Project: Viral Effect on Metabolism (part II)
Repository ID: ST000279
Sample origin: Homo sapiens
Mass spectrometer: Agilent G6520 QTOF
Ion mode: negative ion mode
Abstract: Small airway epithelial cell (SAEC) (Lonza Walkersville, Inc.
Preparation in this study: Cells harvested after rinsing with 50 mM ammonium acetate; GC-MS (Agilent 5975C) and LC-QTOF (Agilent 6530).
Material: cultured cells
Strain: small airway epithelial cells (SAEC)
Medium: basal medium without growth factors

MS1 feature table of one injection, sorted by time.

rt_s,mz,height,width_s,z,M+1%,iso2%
189,323.192,1.6e3,9,-,-,-
189,243.028,8.6e2,23,-,-,-
189,131.029,8.3e2,10,-,-,-
190,211.065,1.9e3,264,-,-,-
190,194.987,1.4e3,53,-,-,-
190,261.054,1.2e3,13,-,-,-
190,388.814,1.0e3,54,-,-,-
190,289.072,9.8e2,19,-,-,-
191,353.203,1.4e3,9,-,-,-
192,220.065,1.1e3,95,-,-,-
192,271.012,8.6e2,16,-,-,-
193,309.175,1.7e3,8,-,-,-
193,117.001,8.4e2,12,-,-,-
194,395.388,9.6e2,14,-,-,-
194,287.101,8.8e2,9,-,-,-
196,138.019,8.2e2,30,-,-,-
197,191.056,1.4e3,80,-,-,-
197,381.372,1.3e3,11,-,-,-
197,275.105,1.2e3,43,-,-,-
197,340.198,8.9e2,8,-,-,-
198,475.224,1.3e3,10,-,-,-
198,275.102,1.3e3,11,-,-,-
199,367.357,1.7e3,12,-,-,-
199,194.905,1.1e3,14,-,-,-
200,255.028,1.2e3,5,-,-,-
200,881.022,1.2e3,136,-,-,-
200,339.034,1.2e3,52,-,-,-
200,365.107,7.9e2,10,-,-,-
201,352.855,8.6e2,132,-,-,-
202,61.989,1.5e3,131,-,-,-
202,265.024,9.8e2,38,-,-,-
202,249.974,8.1e2,44,-,-,-
203,344.980,1.3e3,36,-,-,-
203,112.986,9.6e2,45,-,-,-
203,345.088,8.3e2,28,-,-,-
204,312.171,1.5e3,13,-,-,-
204,432.272,1.0e3,14,-,-,-
204,354.855,7.9e2,11,-,-,-
205,339.326,1.6e3,15,-,-,-
205,132.997,9.6e2,17,-,-,-
205,353.342,8.1e2,17,-,-,-
207,263.040,1.4e3,14,-,-,-
207,210.916,9.0e2,20,-,-,-
208,176.983,1.5e3,81,-,-,-
208,969.001,1.2e3,112,-,-,-
209,447.270,9.1e2,54,-,-,-
210,307.017,8.1e2,7,-,-,-
212,192.068,1.0e3,18,-,-,-
212,194.058,9.9e2,23,-,-,-
212,347.015,8.9e2,11,-,-,-
212,448.263,8.1e2,7,-,-,-
213,297.151,1.9e3,16,-,-,-
213,137.033,1.2e3,22,-,-,-
213,125.010,1.1e3,31,-,-,-
213,325.310,1.1e3,15,-,-,-
213,176.931,8.9e2,7,-,-,-
213,530.971,8.8e2,19,-,-,-
213,194.055,7.9e2,9,-,-,-
214,263.044,1.4e3,12,-,-,-
215,447.264,8.1e2,20,-,-,-
216,235.055,8.0e2,33,-,-,-
217,135.971,1.6e3,98,-,-,-
217,194.938,1.4e3,23,-,-,-
217,287.100,9.4e2,35,-,-,-
217,173.031,9.1e2,7,-,-,-
217,416.266,8.1e2,23,-,-,-
218,97.030,8.0e2,14,-,-,-
219,275.105,1.5e3,16,-,-,-
220,143.032,1.1e3,15,-,-,-
221,325.025,9.9e2,6,-,-,-
221,312.043,8.7e2,44,-,-,-
222,549.320,8.6e2,13,-,-,-
222,334.141,8.0e2,11,-,-,-
223,291.101,1.2e3,23,-,-,-
223,139.025,1.1e3,27,-,-,-
223,322.168,1.1e3,13,-,-,-
223,113.029,1.0e3,9,-,-,-
223,251.016,8.3e2,10,-,-,-
224,365.264,1.7e3,105,1,29,-
224,297.277,1.3e3,14,-,-,-
224,173.035,1.2e3,8,-,-,-
226,257.047,1.2e3,68,-,-,-
227,71.014,1.3e3,29,-,-,-
228,379.250,2.0e3,16,1,33,-
228,430.126,1.1e3,56,-,-,-
228,179.053,7.9e2,14,-,-,-
229,149.045,1.2e3,34,-,-,-
229,265.028,9.4e2,20,-,-,-
230,347.012,1.2e3,8,-,-,-
231,234.050,9.2e2,15,-,-,-
232,255.025,1.2e3,34,-,-,-
232,351.095,9.9e2,37,-,-,-
233,344.986,1.1e3,18,-,-,-
233,334.144,8.4e2,30,-,-,-
234,706.997,9.0e2,40,-,-,-
235,121.030,1.6e3,127,-,-,-
235,244.984,1.0e3,52,-,-,-
235,315.253,8.4e2,49,-,-,-
236,176.982,1.3e3,15,-,-,-
236,245.184,1.1e3,15,-,-,-
236,339.199,8.9e2,27,-,-,-
237,234.054,8.5e2,15,-,-,-
237,267.233,8.0e2,23,-,-,-
238,171.103,1.0e3,12,-,-,-
240,347.013,1.0e3,11,-,-,-
240,279.233,9.5e2,34,-,-,-
240,419.235,8.6e2,19,-,-,-
241,134.971,9.7e2,16,-,-,-
241,505.135,9.4e2,16,1,46,-
242,194.935,1.3e3,8,-,-,-
242,194.055,1.1e3,30,-,-,-
242,265.025,1.1e3,4,-,-,-
243,351.224,1.4e3,19,-,-,-
244,198.067,2.0e3,20,-,-,-
244,344.983,1.3e3,23,-,-,-
244,287.097,9.6e2,7,-,-,-
245,174.957,1.1e3,47,-,-,-
245,143.026,9.4e2,10,-,-,-
245,254.142,7.9e2,9,-,-,-
247,325.021,1.6e3,30,-,-,-
247,297.244,1.2e3,25,-,-,-
247,228.207,8.3e2,16,-,-,-
248,134.974,9.0e2,20,-,-,-
249,117.000,1.1e3,25,-,-,-
249,605.997,1.1e3,70,-,-,-
249,307.017,9.1e2,16,-,-,-
250,242.219,1.3e3,26,-,-,-
251,365.109,8.3e2,51,-,-,-
252,257.046,9.2e2,15,-,-,-
252,271.010,8.3e2,11,-,-,-
254,143.022,2.1e3,20,-,-,-
255,156.948,1.1e3,14,-,-,-
255,327.009,1.1e3,8,-,-,-
256,447.269,9.2e2,16,-,-,-
256,119.976,8.4e2,28,-,-,-
256,287.102,8.3e2,26,-,-,-
257,194.905,1.3e3,28,-,-,-
257,286.046,8.5e2,33,-,-,-
260,194.938,1.6e3,28,-,-,-
260,204.912,1.3e3,18,-,-,-
262,271.014,1.1e3,43,-,-,-
262,205.162,8.3e2,8,-,-,-
263,447.134,1.0e3,20,-,-,-
264,327.014,1.1e3,27,-,-,-
265,269.043,1.5e3,195,-,-,-
265,351.093,1.1e3,48,-,-,-
265,194.058,1.1e3,11,-,-,-
266,183.009,1.1e3,10,-,-,-
266,315.251,9.8e2,23,-,-,-
267,286.911,9.2e2,50,-,-,-
267,212.074,9.1e2,58,-,-,-
267,186.975,8.4e2,25,-,-,-
268,347.012,1.2e3,23,-,-,-
268,265.026,1.1e3,30,-,-,-
269,192.903,8.2e2,23,-,-,-
269,276.047,7.9e2,18,-,-,-
270,194.987,1.2e3,45,-,-,-
270,234.049,1.2e3,44,-,-,-
270,186.972,9.8e2,15,-,-,-
270,246.045,9.4e2,8,-,-,-
272,117.000,9.5e2,11,-,-,-
273,261.057,1.6e3,47,-,-,-
273,241.075,1.4e3,7,-,-,-
273,165.021,1.3e3,79,-,-,-
273,307.013,1.2e3,30,-,-,-
274,234.999,8.3e2,79,-,-,-
274,204.914,8.0e2,13,-,-,-
275,311.168,1.5e3,26,-,-,-
275,210.926,1.1e3,6,-,-,-
275,156.949,9.3e2,19,-,-,-
275,200.172,8.3e2,14,-,-,-
276,208.934,1.6e3,68,-,-,-
276,344.983,1.3e3,10,-,-,-
276,706.993,1.1e3,267,-,-,-
276,257.044,8.9e2,13,-,-,-
277,233.002,1.7e3,6,-,-,-
277,318.148,8.5e2,95,-,-,-
279,341.025,1.2e3,10,-,-,-
279,194.056,1.0e3,12,-,-,-
280,433.292,1.4e3,48,-,-,-
280,213.185,1.1e3,38,-,-,-
280,386.816,9.4e2,32,-,-,-
281,908.053,8.4e2,195,-,-,-
282,311.174,1.2e3,10,-,-,-
283,285.265,1.1e3,19,-,-,-
283,302.217,9.6e2,18,-,-,-
284,194.905,1.3e3,36,-,-,-
286,341.029,1.2e3,39,-,-,-
287,388.816,1.0e3,73,-,-,-
287,265.030,9.4e2,14,-,-,-
288,291.100,1.1e3,51,-,-,-
288,258.920,1.0e3,53,-,-,-
289,194.938,1.4e3,24,-,-,-
289,262.073,1.2e3,56,-,-,-
289,134.972,1.0e3,48,-,-,-
289,192.069,1.0e3,18,-,-,-
289,287.101,9.2e2,16,-,-,-
290,234.046,1.2e3,12,-,-,-
294,210.927,9.0e2,8,-,-,-
294,257.240,8.3e2,31,-,-,-
